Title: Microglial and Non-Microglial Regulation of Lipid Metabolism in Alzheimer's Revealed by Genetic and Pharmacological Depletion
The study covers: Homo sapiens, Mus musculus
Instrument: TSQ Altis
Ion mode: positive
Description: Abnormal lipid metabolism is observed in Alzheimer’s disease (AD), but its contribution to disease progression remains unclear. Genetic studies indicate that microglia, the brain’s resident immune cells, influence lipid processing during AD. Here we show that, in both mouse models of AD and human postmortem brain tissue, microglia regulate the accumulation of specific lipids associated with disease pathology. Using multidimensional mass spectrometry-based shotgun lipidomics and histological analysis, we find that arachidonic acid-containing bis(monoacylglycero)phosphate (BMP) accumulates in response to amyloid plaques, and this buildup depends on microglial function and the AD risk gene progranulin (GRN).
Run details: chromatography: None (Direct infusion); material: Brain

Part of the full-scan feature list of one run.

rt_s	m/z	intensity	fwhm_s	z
367	984.0	1.8e5	15	1
367	634.0	1.8e5	10	-
368	826.0	2.8e5	10	-
368	629.2	2.5e5	18	-
368	874.0	2.5e5	10	-
368	877.0	2.8e5	4	-
368	997.3	2.6e5	12	-
368	719.0	2.2e5	5	-
368	993.3	1.7e5	8	-
368	846.0	1.4e5	7	-
369	831.2	2.7e5	10	-
369	745.1	2.4e5	10	-
369	642.9	2.3e5	17	-
369	664.9	2.3e5	26	-
369	914.2	2.3e5	3	-
369	604.0	1.8e5	10	-
370	919.6	2.8e5	33	-
370	982.1	2.6e5	8	-
370	900.2	1.9e5	4	-
370	976.9	1.9e5	6	-
371	880.2	2.9e5	11	-
371	962.4	2.9e5	4	-
371	690.5	2.8e5	56	-
371	747.9	2.7e5	23	-
371	935.5	2.5e5	53	-
371	994.1	2.0e5	8	1
371	921.9	1.8e5	10	-
371	887.1	1.6e5	6	-
371	957.1	1.5e5	6	-
372	629.6	2.9e5	14	-
372	858.0	2.6e5	10	-
372	704.1	2.4e5	30	-
372	717.7	2.4e5	22	-
372	912.0	2.4e5	6	-
372	959.6	2.4e5	26	-
372	878.0	1.6e5	10	-
372	866.1	1.5e5	10	-
372	666.6	2.7e5	20	-
372	963.8	2.2e5	7	-
372	883.2	2.2e5	14	-
372	634.8	2.1e5	8	-
373	667.5	2.6e5	61	-
373	907.4	2.2e5	9	-
373	625.5	2.1e5	7	-
373	966.2	1.8e5	7	-
374	884.5	2.7e5	366	-
374	965.5	2.5e5	27	-
374	611.8	2.3e5	18	-
374	993.6	2.3e5	18	-
374	987.2	2.1e5	16	-
374	638.7	2.1e5	12	-
374	979.2	2.0e5	8	-
374	925.1	1.7e5	13	-
374	686.0	1.5e5	4	-
375	975.6	2.5e5	24	-
375	990.2	2.5e5	6	-
375	912.7	2.5e5	6	-
375	955.2	2.3e5	10	-
376	914.6	2.9e5	12	-
376	650.3	2.7e5	18	-
376	702.9	2.5e5	8	-
376	942.8	2.4e5	5	-
376	983.5	2.3e5	31	-
376	656.5	1.9e5	18	-
376	717.1	3.0e5	8	-
376	826.8	2.9e5	6	-
376	677.5	2.8e5	3	-
376	672.8	2.3e5	23	-
376	872.1	2.0e5	8	-
376	876.9	1.8e5	10	-
377	962.3	2.8e5	8	-
377	675.8	2.5e5	12	-
377	720.8	2.4e5	30	-
377	879.4	2.4e5	24	-
377	964.3	1.7e5	4	-
378	859.0	2.8e5	6	1
378	641.1	2.7e5	15	-
378	868.1	2.6e5	12	-
378	691.1	2.3e5	10	-
378	619.5	2.2e5	10	-
378	965.1	2.2e5	5	-
378	805.0	2.1e5	11	-
378	929.0	2.0e5	13	-
378	978.2	1.9e5	23	-
378	861.9	1.8e5	12	-
378	926.9	1.6e5	5	-
379	725.8	2.9e5	6	-
379	969.2	2.2e5	6	-
379	673.2	2.1e5	26	-
379	941.0	1.9e5	5	-
379	971.9	1.9e5	10	-
380	967.5	3.0e5	55	-
380	610.7	2.7e5	19	-
380	626.7	2.6e5	15	-
380	672.2	2.4e5	11	-
380	924.6	2.4e5	32	-
380	889.2	2.3e5	12	-
380	658.5	2.3e5	45	-
380	667.9	2.1e5	6	-
380	617.2	3.1e5	26	-
380	612.6	2.9e5	12	-
380	618.6	2.6e5	15	-
380	918.2	2.5e5	20	-
380	926.3	2.2e5	6	-
380	964.7	2.1e5	11	-
380	975.9	1.6e5	6	-
381	620.9	2.6e5	18	-
381	887.5	2.6e5	30	-
381	729.2	2.6e5	12	-
381	927.4	2.4e5	16	-
381	915.0	2.1e5	5	-
381	913.1	1.8e5	9	-
381	963.8	1.7e5	8	-
382	748.9	2.9e5	12	-
382	981.0	1.8e5	8	-
383	956.9	2.7e5	16	-
383	945.0	2.6e5	7	-
383	728.8	2.6e5	11	-
383	718.1	2.6e5	10	1
383	659.0	2.5e5	31	-
383	729.6	2.4e5	21	-
383	923.8	2.0e5	8	-
383	883.0	2.0e5	6	-
383	872.9	1.4e5	10	-
384	614.4	2.9e5	57	-
384	876.0	2.8e5	14	-
384	871.2	2.7e5	21	-
384	862.2	2.6e5	6	-
384	629.5	2.3e5	7	-
384	971.1	2.1e5	14	-
384	886.1	2.0e5	11	-
384	698.9	2.7e5	6	-
384	616.8	2.7e5	6	-
384	828.9	2.3e5	11	-
384	961.1	2.2e5	9	-
384	986.0	2.1e5	11	-
384	992.9	1.7e5	8	-
385	642.0	3.0e5	16	-
385	888.2	2.1e5	13	-
385	994.9	1.9e5	9	-
385	954.0	1.7e5	10	-
385	901.1	1.4e5	11	-
386	875.0	3.0e5	21	-
386	661.1	2.8e5	6	-
386	614.8	2.6e5	9	-
386	941.8	2.5e5	18	-
386	828.3	2.4e5	8	-
386	919.9	2.3e5	6	-
386	665.8	2.2e5	8	-
386	917.1	2.0e5	26	-
386	981.4	1.7e5	5	-
387	895.9	2.9e5	7	-
387	943.3	2.8e5	10	-
387	883.4	2.7e5	11	-
387	624.8	2.6e5	6	-
387	690.7	2.5e5	10	-
387	963.0	2.3e5	8	-
387	699.7	2.3e5	7	-
387	956.0	2.2e5	10	-
388	707.7	3.0e5	27	-
388	957.6	3.0e5	55	-
388	859.1	2.9e5	7	-
388	984.7	2.4e5	11	-
388	698.1	2.3e5	14	-
388	685.0	2.5e5	14	-
388	979.6	2.5e5	36	-
388	659.7	2.4e5	16	-
388	970.2	2.2e5	18	-
388	934.9	1.5e5	5	-
389	898.3	3.0e5	7	-
389	873.4	2.9e5	36	-
389	714.7	2.9e5	9	-
389	912.6	2.5e5	4	-
389	988.8	2.5e5	22	-
389	632.0	2.3e5	10	-
389	972.3	2.2e5	31	1
389	905.9	2.0e5	18	-
390	669.8	3.0e5	6	-
390	903.2	3.0e5	10	-
390	914.2	2.5e5	11	-
390	717.8	2.3e5	14	-
390	880.9	1.8e5	6	-
391	703.0	2.7e5	27	-
391	938.0	2.5e5	14	-
391	827.0	2.4e5	6	-
391	927.3	2.4e5	4	-
391	706.7	2.3e5	7	-
391	894.1	2.2e5	13	-
391	977.1	2.1e5	11	-
391	885.4	1.9e5	10	-
391	856.9	1.9e5	6	-
392	633.2	2.3e5	7	-
392	831.1	2.2e5	6	-
392	655.2	1.8e5	8	-
392	829.9	1.7e5	6	-
392	890.2	3.0e5	10	-
392	844.1	2.3e5	11	-
392	608.9	2.1e5	6	-
393	709.8	2.9e5	12	-
393	912.3	2.8e5	16	-
